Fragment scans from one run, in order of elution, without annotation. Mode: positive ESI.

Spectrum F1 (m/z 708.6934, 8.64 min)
strong (>30%): 708.696
medium (5-30%): 59.064 88.113 369.340 385.345 386.352 549.469 658.615 667.228 691.477 691.583 691.708
weak (<5%): 368.335 409.315 411.330 463.370 593.546 632.623 645.624 650.652 673.579 673.599

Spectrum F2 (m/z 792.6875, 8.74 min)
strong (>30%): 792.679
medium (5-30%): 88.114
weak (<5%): 184.077 308.292 387.297 481.420 493.386 588.510 603.523 607.528 607.559 651.545 757.640 757.744 774.670 775.620 775.749

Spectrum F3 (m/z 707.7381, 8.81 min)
strong (>30%): 524.474 707.734
medium (5-30%): 88.114 434.332 462.372 523.475 620.629 672.598 690.718
weak (<5%): 59.063 339.289 340.295 413.273 433.327 578.518 608.629 621.626 630.548 639.621 639.650 647.551 667.232

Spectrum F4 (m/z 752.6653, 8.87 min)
strong (>30%): 102.129
medium (5-30%): 88.114 103.132 264.270 523.469 549.487 551.502 632.635 633.635 650.640 651.651
weak (<5%): 103.089 265.272 313.275 577.506 634.638 635.650 653.650

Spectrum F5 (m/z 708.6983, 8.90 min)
strong (>30%): 708.694
medium (5-30%): 59.063
weak (<5%): 264.268 407.320 409.334 411.348 435.346 437.363 463.377 521.453 549.482 575.499 603.527 609.637 632.634 650.647

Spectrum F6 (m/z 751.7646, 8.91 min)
strong (>30%): 102.129 751.760
medium (5-30%): 632.630 634.636 710.380
weak (<5%): 88.113 264.265 633.637 650.637 651.652 652.646 709.379

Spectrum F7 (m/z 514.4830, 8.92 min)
strong (>30%): 88.114 514.486
medium (5-30%): 413.276 454.228 497.397
weak (<5%): 71.085 102.130 149.028 413.240

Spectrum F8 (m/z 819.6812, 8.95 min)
strong (>30%): 819.681
medium (5-30%): 429.241
weak (<5%): 59.064 102.128 184.072 507.422 519.435 522.539 532.416 551.505 579.536 580.522 634.591 699.474 713.571 737.560 757.771 759.532 761.568 783.603 802.648 817.044

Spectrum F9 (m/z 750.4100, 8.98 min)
strong (>30%): 709.378
medium (5-30%): 750.406
weak (<5%): 88.114

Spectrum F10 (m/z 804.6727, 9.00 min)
strong (>30%): 575.503 601.516 804.674
medium (5-30%): 413.266 414.269 493.424 521.455 573.487 603.534 787.643
weak (<5%): 88.113 491.410 505.390 507.410 517.422 519.441 531.404 545.458 547.469 549.490 621.492 744.449

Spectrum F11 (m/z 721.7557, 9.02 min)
strong (>30%): 721.747
medium (5-30%): 59.063 88.111 451.214 580.541 634.652 635.658 652.641 653.671 686.619
weak (<5%): 184.075 337.278 397.277 538.488 622.657 674.645 674.661 686.599 686.665 704.623 704.649 704.726

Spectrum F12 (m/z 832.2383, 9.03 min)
strong (>30%): 832.235
medium (5-30%): 281.050 355.068
weak (<5%): 221.083 341.020 413.257 415.032 429.089 503.091 503.109 520.453 547.450 575.490 577.137 600.495 601.513 602.522 649.515 772.610 773.519 815.614 815.665

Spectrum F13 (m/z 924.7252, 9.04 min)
strong (>30%): 924.725
medium (5-30%): 613.479 615.494 907.694
weak (<5%): 277.213 337.272 339.286 367.281 381.299 589.468 611.468 617.514 625.444 627.484 889.696 889.729 906.733 907.731

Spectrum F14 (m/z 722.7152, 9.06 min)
strong (>30%): 722.710
medium (5-30%): 59.063 423.351 425.360 449.363 451.380 521.459 535.472 547.476 549.488 687.614
weak (<5%): 311.255 339.283 369.349 437.358 463.374 477.399 563.497 575.502 603.534 607.562 646.654

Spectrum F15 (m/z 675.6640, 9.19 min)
strong (>30%): 360.352 640.626
medium (5-30%): 642.288 642.667 658.637 675.663
weak (<5%): 281.285 638.587 641.688 642.087

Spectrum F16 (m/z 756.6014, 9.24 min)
strong (>30%): 696.583 756.602
medium (5-30%): 337.240
weak (<5%): 100.113 360.359 397.295 398.292 416.309 524.476 525.479 636.534 754.175

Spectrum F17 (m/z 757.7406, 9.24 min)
strong (>30%): 757.742
medium (5-30%): 100.113 697.589
weak (<5%): 83.089 337.241 338.242 369.352 397.283 416.296 696.569

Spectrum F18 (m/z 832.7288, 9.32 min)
strong (>30%): 521.456 575.502
medium (5-30%): 88.113 547.468 549.487 573.485 601.516 603.534 815.671
weak (<5%): 533.418 545.456 559.437 561.453 587.465 629.548 797.655

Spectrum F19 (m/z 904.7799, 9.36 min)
strong (>30%): 904.770
medium (5-30%): 577.517 869.727 887.731
weak (<5%): 88.113 549.483 575.491 575.519 591.524 592.498 593.506 605.483 605.545 615.504 616.518 617.505 631.387 631.493 844.593 869.770 887.674 887.791

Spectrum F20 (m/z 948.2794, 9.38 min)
strong (>30%): 948.286
medium (5-30%): 863.660 863.683
weak (<5%): 59.064 60.085 88.114 102.130 283.848 345.240 625.546 636.502 863.588 886.473 888.401 888.425 913.538 922.739 922.788 931.665

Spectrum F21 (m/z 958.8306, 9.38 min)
strong (>30%): 647.503 649.518 941.717
medium (5-30%): 613.483
weak (<5%): 88.114 337.275 569.458 611.464 623.507 661.486 923.717

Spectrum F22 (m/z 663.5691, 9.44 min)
strong (>30%): 369.351 663.563
medium (5-30%): 277.217 295.227 551.331 576.414 607.390
weak (<5%): 135.118 147.118 161.128 179.143 219.210 233.230 243.210 257.219 294.212 299.270 313.288 383.136 495.271 562.403

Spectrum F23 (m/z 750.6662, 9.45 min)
strong (>30%): 549.487 750.661
medium (5-30%): 477.393 479.409 577.519
weak (<5%): 88.113 451.379 505.426 521.456 563.502 591.536

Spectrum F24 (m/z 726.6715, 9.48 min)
strong (>30%): 726.667
medium (5-30%): 88.114 453.397 481.425 523.469
weak (<5%): 326.313 327.323 369.352 441.402 453.442 467.398 495.444 509.456 551.509 708.563 724.345

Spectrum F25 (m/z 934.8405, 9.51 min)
strong (>30%): 623.502 625.517 917.721
medium (5-30%): 339.289 613.482 615.496 647.502 649.515 899.714
weak (<5%): 337.274 621.484 635.466

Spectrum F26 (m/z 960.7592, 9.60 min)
strong (>30%): 649.517 960.765
medium (5-30%): 651.534 943.731
weak (<5%): 339.289 571.471 613.479 615.496 623.502 625.518 647.502 925.778

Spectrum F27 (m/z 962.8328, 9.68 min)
strong (>30%): 573.487 651.534 945.755
medium (5-30%): 88.114 571.476 649.518 653.548 665.517 675.531 677.549
weak (<5%): 337.272 599.496 613.484 625.510 927.748 927.802

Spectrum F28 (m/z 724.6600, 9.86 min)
strong (>30%): 724.659
medium (5-30%): 88.114
weak (<5%): 361.285 479.441 521.492 609.525 609.563 664.464 707.510 707.699 722.218 722.339

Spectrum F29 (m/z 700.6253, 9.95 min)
strong (>30%): 413.310 683.595 700.625
medium (5-30%): 143.016
weak (<5%): 580.533 602.510 602.522

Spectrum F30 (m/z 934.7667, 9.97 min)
strong (>30%): 934.778
medium (5-30%): 625.511 849.694 876.712
weak (<5%): 88.115 275.235 276.244 313.272 577.512 587.495 588.500 589.512 611.506 623.503 624.504 637.518 660.495 661.562 852.683 875.710 917.741 917.770

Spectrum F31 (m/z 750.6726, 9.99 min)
strong (>30%): 88.114 750.674
weak (<5%): 307.313 361.278 479.446 733.667

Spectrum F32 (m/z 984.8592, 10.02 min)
strong (>30%): 984.852
medium (5-30%): 88.114 902.721
weak (<5%): 685.596 899.703 901.716 926.719 952.783 967.787 981.705

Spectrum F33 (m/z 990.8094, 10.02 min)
strong (>30%): 88.114 601.517 973.787
medium (5-30%): 599.502 603.528 679.565 681.579 691.538
weak (<5%): 337.271 653.563 669.550 677.542 905.722

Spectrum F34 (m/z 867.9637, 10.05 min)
strong (>30%): 88.113 578.524 579.521 580.526 608.566
medium (5-30%): 89.116 551.499 552.488 552.511 553.503 554.511 563.780 577.521 607.555 611.881 799.676 850.729 850.753 864.700 864.730
weak (<5%): 550.491 594.522

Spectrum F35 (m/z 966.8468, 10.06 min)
strong (>30%): 966.835
medium (5-30%): 88.114 575.503 949.782
weak (<5%): 577.517 603.535 653.552 655.566 657.573 667.536 679.568 693.542 695.555 931.783 963.761

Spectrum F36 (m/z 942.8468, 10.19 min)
strong (>30%): 88.114 942.841
medium (5-30%): 631.564
weak (<5%): 925.780 939.828

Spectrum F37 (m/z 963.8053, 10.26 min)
strong (>30%): 963.815
medium (5-30%): 878.726 903.701
weak (<5%): 59.063 88.113 549.482 575.504 576.513 577.515 587.503 588.501 603.537 604.536 618.555 653.543 654.550 666.546 904.716 905.742 946.793

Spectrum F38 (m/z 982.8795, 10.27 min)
strong (>30%): 982.873
medium (5-30%): 102.128
weak (<5%): 88.113 100.113 671.591 673.620 965.733

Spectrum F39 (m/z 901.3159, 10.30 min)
strong (>30%): 577.513 578.523 579.524 627.522 883.760
medium (5-30%): 287.237 288.239 313.273 314.280 576.507 580.527 596.854 599.500 600.502 601.515 602.517 603.524 625.527 626.518 628.531 884.764 901.313

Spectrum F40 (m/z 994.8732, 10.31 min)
strong (>30%): 603.533 994.866
medium (5-30%): 88.114 977.811
weak (<5%): 605.546 695.556

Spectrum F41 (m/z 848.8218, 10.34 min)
strong (>30%): 549.484 551.499 575.499 577.513
medium (5-30%): 263.237 313.273 547.470 603.532 831.740
weak (<5%): 239.237 245.226 573.668 577.069 813.729 846.059

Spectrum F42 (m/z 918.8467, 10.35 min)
strong (>30%): 88.114 613.890 918.842
medium (5-30%): 605.549 612.884 614.894

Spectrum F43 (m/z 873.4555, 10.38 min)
strong (>30%): 574.492 575.504 576.506 577.517 578.520 599.503 600.508 601.520 856.745
medium (5-30%): 550.476 573.496 602.520 603.531 786.596 838.724
weak (<5%): 261.223 263.240 313.273 552.495 552.512 604.543 857.785

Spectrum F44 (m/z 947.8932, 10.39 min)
strong (>30%): 88.113
medium (5-30%): 89.117 102.129 879.743
weak (<5%): 577.516 603.530 634.586

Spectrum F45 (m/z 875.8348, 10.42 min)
strong (>30%): 575.502 576.504 577.516 578.520 601.516 602.520 858.760
medium (5-30%): 263.236 313.274 552.506 573.486 574.489 579.533 580.535 603.534 604.536 840.749
weak (<5%): 264.241 314.276 339.289 551.502 872.986

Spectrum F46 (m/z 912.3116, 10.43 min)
strong (>30%): 912.313
medium (5-30%): 591.533 607.848 608.857 609.864 610.872 611.877 612.881
weak (<5%): 203.175 287.238 589.520 599.500 606.842 611.493 613.512 613.888 625.515 627.519 639.524 894.863 895.775 905.756

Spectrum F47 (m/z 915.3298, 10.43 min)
strong (>30%): 610.871 611.878 915.330
medium (5-30%): 612.882 613.890
weak (<5%): 609.868 614.897 896.872

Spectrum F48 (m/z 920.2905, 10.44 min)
strong (>30%): 613.891 614.894 615.897
weak (<5%): 612.878 616.912

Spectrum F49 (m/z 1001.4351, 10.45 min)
strong (>30%): 1001.435
medium (5-30%): 102.128 653.573 654.547 656.566
weak (<5%): 102.094 103.134 313.267 313.279 604.523 604.543 628.546 655.573 679.563 680.576 699.532 895.886 923.697 941.537 966.700 984.824 998.629

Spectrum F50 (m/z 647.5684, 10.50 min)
strong (>30%): 647.573
medium (5-30%): 367.335 369.344
weak (<5%): 83.090 135.115 149.130 157.105 215.169 215.182 279.232 359.298 365.320 365.340 369.361

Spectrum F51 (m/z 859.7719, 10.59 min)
strong (>30%): 577.515 859.770
medium (5-30%): 575.497 579.532 603.531
weak (<5%): 313.276 369.348 560.515 561.513 562.528 563.532 564.543 586.526 605.544 841.750 842.761

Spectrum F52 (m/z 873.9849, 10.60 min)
strong (>30%): 575.498 576.507 599.501 600.503 856.750
medium (5-30%): 261.222 552.513 573.456 574.488 574.512 574.579 575.521 576.605 577.512 577.534 578.530 591.530 601.497 602.522 838.729 856.815 856.848

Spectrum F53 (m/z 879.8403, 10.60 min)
strong (>30%): 577.510 578.519 579.525 580.529 604.535 605.540 606.543
medium (5-30%): 549.487 550.489 576.503 581.540 582.543 603.534 607.558 608.565 862.783
weak (<5%): 575.500 634.585 876.992

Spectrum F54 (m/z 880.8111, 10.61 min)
strong (>30%): 880.812
medium (5-30%): 578.514 579.524 580.523 581.533 605.540 606.542 607.548
weak (<5%): 549.490 550.489 551.491 565.506 576.504 577.506 582.542 583.545 604.534 608.560 609.570 635.576

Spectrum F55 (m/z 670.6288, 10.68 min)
strong (>30%): 370.354 371.356 372.360 670.628
medium (5-30%): 369.352 373.365
weak (<5%): 148.121 161.132 260.243 287.272

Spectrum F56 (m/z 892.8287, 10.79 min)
strong (>30%): 892.826
medium (5-30%): 577.516 591.530 593.547 605.547 619.560 827.657 857.705
weak (<5%): 323.100 551.504 565.514 575.377 578.521 579.528 592.534 618.549 621.574 845.665 875.710 875.787

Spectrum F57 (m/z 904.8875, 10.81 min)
strong (>30%): 603.532 605.547 607.562 631.564
medium (5-30%): 575.503 577.518 887.806
weak (<5%): 263.238 265.253 339.290 341.305 579.533 633.581 901.936

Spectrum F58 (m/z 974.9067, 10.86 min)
strong (>30%): 974.905
medium (5-30%): 88.115 663.627 873.775
weak (<5%): 100.117 102.128 581.547 603.544 605.539 689.647 811.012 872.760 872.786 957.838

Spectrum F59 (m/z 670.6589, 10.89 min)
strong (>30%): 369.352 370.356 371.359
weak (<5%): 161.133

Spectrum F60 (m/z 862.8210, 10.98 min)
strong (>30%): 563.536 565.553 589.553 862.814
medium (5-30%): 561.522 575.502 577.520 591.567 845.792
weak (<5%): 603.533 617.587

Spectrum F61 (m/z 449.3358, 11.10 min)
strong (>30%): 59.064 449.331
medium (5-30%): 102.128 366.195
weak (<5%): 84.081 88.116 89.115 368.332

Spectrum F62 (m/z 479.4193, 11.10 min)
strong (>30%): 88.114
medium (5-30%): 89.117

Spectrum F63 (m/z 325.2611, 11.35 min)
strong (>30%): 88.113 325.263
medium (5-30%): 196.144 208.168 224.177 238.156 242.190 264.985
weak (<5%): 84.082 102.126 127.087 137.072 182.137 200.234 222.972 223.105 224.121 224.140 266.152 266.183 283.179 308.256

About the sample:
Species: Homo sapiens
Sample: treatment: rest; clinical group: scleroderma, low risk of PAH; material: plasma; method: reversed-phase LC-MS, positive mode, QTOF
Project: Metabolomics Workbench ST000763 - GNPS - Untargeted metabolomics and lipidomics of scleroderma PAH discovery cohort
